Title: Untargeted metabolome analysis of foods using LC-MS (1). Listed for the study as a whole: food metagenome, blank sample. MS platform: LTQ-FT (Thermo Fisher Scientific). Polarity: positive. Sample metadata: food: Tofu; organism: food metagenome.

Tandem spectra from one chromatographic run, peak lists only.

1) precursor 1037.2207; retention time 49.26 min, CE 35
**MID-SIZE PEAKS (5-20%)** 973.3838, 962.4305, 931.0375, 875.8147, 747.2189, 745.0098, 574.1543
**BIG PEAKS (20-100%)** 1006.4291, 969.5623, 885.0383, 789.5781, 788.0607, 787.2902, 541.2740, 540.2180

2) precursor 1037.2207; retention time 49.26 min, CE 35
**SMALL PEAKS (0-5%)** 982.7833, 541.3986
**MID-SIZE PEAKS (5-20%)** 1008.2881, 951.9573, 788.3130, 786.9161, 749.4617, 632.4359
**BIG PEAKS (20-100%)** 1026.0719, 1020.3015, 1012.2665, 1005.0493, 973.0457, 970.2539, 881.6312, 789.3885, 766.9380, 686.7078

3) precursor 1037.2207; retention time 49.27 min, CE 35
**MID-SIZE PEAKS (5-20%)** 961.9409, 951.4764, 942.7297, 924.3308, 844.4321, 790.4839, 788.8766, 695.4951, 667.9923, 520.6586
**BIG PEAKS (20-100%)** 997.1760, 762.6657, 574.0894, 572.8376

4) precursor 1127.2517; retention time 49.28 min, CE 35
**MID-SIZE PEAKS (5-20%)** 686.6718
**BIG PEAKS (20-100%)** 1094.1265, 1049.4617, 1043.4617, 994.6077, 868.4801, 832.5778, 798.2335, 792.1047, 670.3371, 647.7286

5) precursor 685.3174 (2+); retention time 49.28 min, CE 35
**BIG PEAKS (20-100%)** 1238.6532, 1214.5564, 1127.9902, 1052.2323, 1013.8032, 1012.7356, 991.1819, 863.3124, 676.0080, 649.2571, 639.9871, 636.4848, 633.6415, 617.2282, 610.9090, 601.6638, 596.2537, 572.1658, 571.3329, 505.4217, 437.5353, 429.0520

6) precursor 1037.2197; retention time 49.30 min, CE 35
**MID-SIZE PEAKS (5-20%)** 1019.9033, 942.7986, 915.4446, 798.5232, 592.6165, 455.4901
**BIG PEAKS (20-100%)** 1027.1323, 1022.7898, 788.5063, 711.6839, 523.2637

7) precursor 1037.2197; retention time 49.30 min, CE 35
**MID-SIZE PEAKS (5-20%)** 1030.0134, 877.7572, 857.5563, 800.2395, 512.6534
**BIG PEAKS (20-100%)** 967.5751, 927.5372, 921.5861, 874.5244, 836.0847, 789.9451, 654.9583, 302.1216

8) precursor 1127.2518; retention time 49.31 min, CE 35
**MID-SIZE PEAKS (5-20%)** 1043.3873, 746.5560
**BIG PEAKS (20-100%)** 1109.0896, 1082.4314, 974.8182, 890.5479, 596.5319, 523.3527

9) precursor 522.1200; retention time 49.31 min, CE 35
**SMALL PEAKS (0-5%)** 504.0120
**MID-SIZE PEAKS (5-20%)** 436.1422, 435.1347, 434.2946
**BIG PEAKS (20-100%)** 274.0716, 273.0974, 272.1520, 271.1068

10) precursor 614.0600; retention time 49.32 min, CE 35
**SMALL PEAKS (0-5%)** 589.1288
**MID-SIZE PEAKS (5-20%)** 590.8145, 589.9651
**BIG PEAKS (20-100%)** 573.0480, 572.1843

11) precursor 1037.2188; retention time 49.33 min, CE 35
**SMALL PEAKS (0-5%)** 823.2426
**MID-SIZE PEAKS (5-20%)** 1020.4846, 955.6879, 786.0278, 448.2271, 396.8005
**BIG PEAKS (20-100%)** 1011.9219, 980.4199, 953.9052, 790.9078, 743.6808

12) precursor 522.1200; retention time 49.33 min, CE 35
**SMALL PEAKS (0-5%)** 504.1677
**MID-SIZE PEAKS (5-20%)** 436.1712, 435.1201, 434.1119
**BIG PEAKS (20-100%)** 274.0695, 273.0660, 272.0909, 271.1284

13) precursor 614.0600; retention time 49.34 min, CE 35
**MID-SIZE PEAKS (5-20%)** 590.7380, 589.7830
**BIG PEAKS (20-100%)** 573.0129, 572.0347

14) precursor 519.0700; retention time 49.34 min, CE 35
**MID-SIZE PEAKS (5-20%)** 433.0270
**BIG PEAKS (20-100%)** 271.0703

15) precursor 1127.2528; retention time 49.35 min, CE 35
**BIG PEAKS (20-100%)** 1084.0394, 1082.2900, 1030.9478, 966.7900, 812.6996, 729.4307, 362.2826, 318.1319

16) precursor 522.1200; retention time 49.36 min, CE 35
**SMALL PEAKS (0-5%)** 504.2153, 434.1719
**MID-SIZE PEAKS (5-20%)** 435.0851
**BIG PEAKS (20-100%)** 436.0417, 274.1010, 273.0690, 272.1121, 271.1298

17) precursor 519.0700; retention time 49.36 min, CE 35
**MID-SIZE PEAKS (5-20%)** 433.0067
**BIG PEAKS (20-100%)** 271.0679

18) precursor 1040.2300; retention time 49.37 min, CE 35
**MID-SIZE PEAKS (5-20%)** 940.1362, 777.2523, 555.2535, 477.0724, 455.4731
**BIG PEAKS (20-100%)** 1027.5979, 1015.0088, 981.0941, 905.4711, 853.7314, 852.9523, 302.9478

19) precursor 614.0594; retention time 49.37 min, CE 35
**MID-SIZE PEAKS (5-20%)** 590.5157, 589.6735, 572.3647
**BIG PEAKS (20-100%)** 573.0583

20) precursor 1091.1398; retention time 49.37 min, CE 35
**SMALL PEAKS (0-5%)** 1031.1729, 1029.1519, 797.9568, 637.1127
**MID-SIZE PEAKS (5-20%)** 1073.1606, 1072.4851, 961.1428, 885.0308, 842.2565, 841.1906, 757.1394, 595.0933, 594.3225, 325.0140
**BIG PEAKS (20-100%)** 1047.0721, 1005.1145, 1004.4437, 1002.9893, 843.0664, 799.1067, 573.0950, 487.1338

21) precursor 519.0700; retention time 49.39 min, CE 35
**MID-SIZE PEAKS (5-20%)** 433.1211
**BIG PEAKS (20-100%)** 271.0656

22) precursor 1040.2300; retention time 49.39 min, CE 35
**MID-SIZE PEAKS (5-20%)** 560.5616
**BIG PEAKS (20-100%)** 1022.2524, 1010.8733, 959.0229, 931.7712, 785.5651, 416.3121, 400.3834

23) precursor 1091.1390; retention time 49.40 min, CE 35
**MID-SIZE PEAKS (5-20%)** 1046.3682, 1029.0828, 1003.1521, 961.2014, 885.0808, 840.9613, 799.2144, 798.4774, 637.2662, 636.3168, 595.1710, 529.0248, 469.1267, 325.0824
**BIG PEAKS (20-100%)** 1072.9443, 1047.1403, 1005.2468, 1004.4784, 843.2836, 842.4607, 572.9415, 487.1554

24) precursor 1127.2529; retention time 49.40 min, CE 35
**BIG PEAKS (20-100%)** 979.7545, 918.1366

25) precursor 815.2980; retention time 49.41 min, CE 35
**MID-SIZE PEAKS (5-20%)** 788.1777, 635.0723, 598.6779, 568.7884, 513.1810, 426.4698, 306.9234, 301.1099
**BIG PEAKS (20-100%)** 797.3470, 778.1072, 772.3737, 771.2179, 713.8610, 689.2921, 679.3388, 671.0842, 653.2753, 567.3419, 557.2585, 433.1703, 329.3103, 313.0226

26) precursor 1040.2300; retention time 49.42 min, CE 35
**MID-SIZE PEAKS (5-20%)** 984.5942, 941.1255, 397.0466
**BIG PEAKS (20-100%)** 1024.3655, 1022.5183, 918.9768, 815.9973, 808.9294, 667.4302

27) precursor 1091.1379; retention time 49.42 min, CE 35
**SMALL PEAKS (0-5%)** 637.1523, 529.0259, 342.8098
**MID-SIZE PEAKS (5-20%)** 1029.0973, 1004.4236, 1003.1482, 961.0516, 885.0826, 842.2012, 824.8208, 797.8650, 757.1571, 595.1371, 385.0840, 325.2031
**BIG PEAKS (20-100%)** 1073.0404, 1047.0931, 1005.1606, 843.0176, 799.1938, 573.0822, 487.1102

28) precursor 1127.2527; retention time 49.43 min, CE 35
**MID-SIZE PEAKS (5-20%)** 1059.5127
**BIG PEAKS (20-100%)** 1084.0155, 572.0730, 419.6498

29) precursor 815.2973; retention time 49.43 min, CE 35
**MID-SIZE PEAKS (5-20%)** 805.5718, 797.6971, 796.8049, 779.1799, 689.8730, 652.0578, 635.5215, 567.2386, 551.3766, 533.3019, 529.4689, 521.2781, 455.3810, 383.1484, 377.1464, 365.3855, 329.3766
**BIG PEAKS (20-100%)** 777.8513, 689.1309, 671.2056, 653.2516, 433.1036

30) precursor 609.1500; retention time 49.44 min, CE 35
**MID-SIZE PEAKS (5-20%)** 599.9752, 587.1337, 581.1832, 554.4338, 541.0305, 533.9899, 524.2446, 521.2962, 481.2974, 445.7768, 418.2286, 410.7370, 409.2756, 363.3316, 361.2645, 304.8249, 271.3296
**BIG PEAKS (20-100%)** 591.4820, 590.5742, 586.2104, 568.0354, 519.6221

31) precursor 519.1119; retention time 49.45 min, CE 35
**MID-SIZE PEAKS (5-20%)** 433.0662
**BIG PEAKS (20-100%)** 271.0847

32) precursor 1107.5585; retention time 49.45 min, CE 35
**BIG PEAKS (20-100%)** 1079.1001, 895.9192, 688.7228, 611.1778, 571.2479, 457.5157, 437.0783

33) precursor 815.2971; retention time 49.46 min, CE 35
**MID-SIZE PEAKS (5-20%)** 802.4118, 729.7117, 621.4703, 370.9808, 233.0849
**BIG PEAKS (20-100%)** 797.5285, 796.5391, 779.6263, 771.1509, 760.9829, 689.3753, 671.3873, 618.5720, 593.2624, 572.9586, 567.3046, 539.0527, 446.4441, 433.2161, 384.8994, 383.1553, 329.1855

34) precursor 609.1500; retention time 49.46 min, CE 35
**MID-SIZE PEAKS (5-20%)** 599.9681, 591.7604, 586.6434, 576.1396, 573.1830, 567.3036, 565.0720, 545.4482, 535.1521, 520.4546, 445.1112, 439.3928, 401.0541, 393.2872, 383.1984, 361.3324, 357.9637, 357.3271, 348.7859
**BIG PEAKS (20-100%)** 590.7061, 567.9863, 535.8360

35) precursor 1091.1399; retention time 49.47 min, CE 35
**SMALL PEAKS (0-5%)** 596.2953, 529.0360
**MID-SIZE PEAKS (5-20%)** 1073.3193, 1047.1296, 1003.9460, 962.2123, 886.3804, 826.3458, 799.1448, 758.2666, 595.2522, 488.0431, 487.0345
**BIG PEAKS (20-100%)** 1074.1736, 1048.0442, 1006.1489, 1005.0679, 844.0420, 843.2462, 800.1708, 574.0995, 573.0342

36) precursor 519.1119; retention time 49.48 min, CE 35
**MID-SIZE PEAKS (5-20%)** 433.0880
**BIG PEAKS (20-100%)** 271.0786

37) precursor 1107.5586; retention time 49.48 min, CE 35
**BIG PEAKS (20-100%)** 1063.3331, 900.5326, 841.3683, 801.0296, 573.1044, 477.5403, 459.3322, 457.5273

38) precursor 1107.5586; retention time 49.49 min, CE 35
**MID-SIZE PEAKS (5-20%)** 1090.7893, 1065.8137
**BIG PEAKS (20-100%)** 1079.7600, 966.8660, 918.0474, 909.9208, 858.9144, 789.4574, 614.6192

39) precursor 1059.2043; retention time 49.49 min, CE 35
**SMALL PEAKS (0-5%)** 1025.0789, 981.2998, 921.3063, 918.9401, 881.3115, 837.0703, 834.9640, 795.1512, 543.0737
**MID-SIZE PEAKS (5-20%)** 999.2104, 973.1897, 931.1337, 889.1451, 855.2897, 769.1050, 727.0202, 565.2155
**BIG PEAKS (20-100%)** 1043.1267, 1017.2156, 975.1256, 957.2292, 813.1694

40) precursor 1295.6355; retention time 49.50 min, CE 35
**MID-SIZE PEAKS (5-20%)** 894.9308, 802.3246, 628.4741
**BIG PEAKS (20-100%)** 1287.2070, 1228.0226, 1180.8877, 1134.7306, 1108.0579, 573.3054

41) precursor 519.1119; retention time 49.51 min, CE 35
**MID-SIZE PEAKS (5-20%)** 433.0448
**BIG PEAKS (20-100%)** 271.0925

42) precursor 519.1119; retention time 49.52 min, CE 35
**SMALL PEAKS (0-5%)** 434.1152
**MID-SIZE PEAKS (5-20%)** 433.0554, 272.0911
**BIG PEAKS (20-100%)** 271.0766

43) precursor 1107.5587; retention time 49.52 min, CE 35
**BIG PEAKS (20-100%)** 1020.9938, 859.1816, 795.6235, 733.3486, 701.6121, 569.4012

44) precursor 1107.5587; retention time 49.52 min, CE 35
**MID-SIZE PEAKS (5-20%)** 1089.9613, 761.5278, 655.4724
**BIG PEAKS (20-100%)** 994.7764, 985.9121, 900.7943, 895.8616, 759.9589

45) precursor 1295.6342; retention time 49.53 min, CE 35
**BIG PEAKS (20-100%)** 1273.9694, 1262.5930, 1219.7244, 1189.4983, 1173.3348, 1074.5167, 978.1477, 677.0951, 663.3425

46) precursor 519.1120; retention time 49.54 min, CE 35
**SMALL PEAKS (0-5%)** 434.0850
**MID-SIZE PEAKS (5-20%)** 433.0352, 272.1953
**BIG PEAKS (20-100%)** 271.0905

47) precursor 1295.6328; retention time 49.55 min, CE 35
**BIG PEAKS (20-100%)** 1251.5024, 1221.8148, 1204.5254, 1181.1466, 1068.8562, 899.9213, 850.6257, 844.6817, 761.8750

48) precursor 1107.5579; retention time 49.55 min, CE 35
**MID-SIZE PEAKS (5-20%)** 822.0525
**BIG PEAKS (20-100%)** 928.2577, 925.4976, 811.4606, 732.9610, 542.3535

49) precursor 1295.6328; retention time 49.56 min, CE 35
**MID-SIZE PEAKS (5-20%)** 963.1652, 607.7239
**BIG PEAKS (20-100%)** 1269.3633, 1268.4297, 1211.5249, 1169.5323, 965.6859, 752.4244

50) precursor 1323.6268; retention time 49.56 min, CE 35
**MID-SIZE PEAKS (5-20%)** 1090.9688, 878.1952, 658.2744
**BIG PEAKS (20-100%)** 1299.7292, 1277.8829, 1274.7405, 1263.6274, 1230.2463, 1194.6304, 1190.6980, 1078.8508, 991.1907, 978.2839, 785.7699

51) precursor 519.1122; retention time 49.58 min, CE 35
**SMALL PEAKS (0-5%)** 434.0868
**MID-SIZE PEAKS (5-20%)** 433.0632, 272.1221
**BIG PEAKS (20-100%)** 271.1294

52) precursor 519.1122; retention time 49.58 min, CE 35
**SMALL PEAKS (0-5%)** 503.1607
**MID-SIZE PEAKS (5-20%)** 434.1386, 433.0316
**BIG PEAKS (20-100%)** 435.1993, 273.0782, 272.0814, 271.0956

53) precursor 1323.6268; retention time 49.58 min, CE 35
**MID-SIZE PEAKS (5-20%)** 1310.8514, 861.7297, 716.2067, 668.0878
**BIG PEAKS (20-100%)** 1315.1985, 1308.5884, 1294.7737, 1191.0337, 1092.0797, 1090.7260, 1090.0105, 991.2429, 990.0341, 979.0259, 978.0654, 960.9116, 778.6389

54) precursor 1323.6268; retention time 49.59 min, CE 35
**MID-SIZE PEAKS (5-20%)** 1305.1875, 1017.8851, 719.7432, 588.3736, 555.7905
**BIG PEAKS (20-100%)** 1313.2034, 1308.2063, 1305.8037, 1303.9774, 1250.5498, 1222.4089, 1191.0544, 755.5750

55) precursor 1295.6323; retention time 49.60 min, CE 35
**MID-SIZE PEAKS (5-20%)** 1209.5599, 966.3911, 909.0688, 786.0715, 774.1552, 715.1888
**BIG PEAKS (20-100%)** 1256.4202, 1205.1495, 1188.4973, 1140.5670, 1039.9155, 596.1256, 548.4391, 407.8203

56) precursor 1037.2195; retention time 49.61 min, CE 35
**MID-SIZE PEAKS (5-20%)** 633.1586, 540.5898
**BIG PEAKS (20-100%)** 1004.3468, 957.2230, 952.2906, 945.4049, 863.0465, 683.4057, 539.3481

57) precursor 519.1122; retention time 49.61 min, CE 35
**SMALL PEAKS (0-5%)** 502.1653, 435.0869, 433.1907
**MID-SIZE PEAKS (5-20%)** 434.0779
**BIG PEAKS (20-100%)** 273.1819, 272.1348, 271.1470

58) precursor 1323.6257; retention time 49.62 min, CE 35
**BIG PEAKS (20-100%)** 1191.1372, 1098.8110, 1096.7386, 1091.0730, 1089.7611, 1079.1890, 1032.1392, 988.9514, 879.4066, 595.5703

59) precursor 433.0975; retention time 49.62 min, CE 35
**SMALL PEAKS (0-5%)** 144.9123
**MID-SIZE PEAKS (5-20%)** 417.1928, 415.8227, 404.0958, 400.8866, 386.7878, 352.2874
**BIG PEAKS (20-100%)** 414.9271, 271.1616

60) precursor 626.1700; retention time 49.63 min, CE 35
**MID-SIZE PEAKS (5-20%)** 580.4459, 415.2435, 385.0630
**BIG PEAKS (20-100%)** 608.4709, 607.3069, 591.0688, 590.3598, 585.0750, 584.4721, 582.8954, 535.5090, 410.8975, 397.0117, 301.9385, 265.0475

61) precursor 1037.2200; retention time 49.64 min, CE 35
**MID-SIZE PEAKS (5-20%)** 541.6338, 512.3556
**BIG PEAKS (20-100%)** 998.8453, 992.6033, 972.7949, 789.1105

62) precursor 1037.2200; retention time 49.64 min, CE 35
**BIG PEAKS (20-100%)** 909.0314, 607.6688, 337.3275, 326.4706

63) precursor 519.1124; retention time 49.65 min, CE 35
**SMALL PEAKS (0-5%)** 503.0971, 433.0012
**MID-SIZE PEAKS (5-20%)** 435.1115, 434.0767
**BIG PEAKS (20-100%)** 273.0873, 272.0818, 271.0672
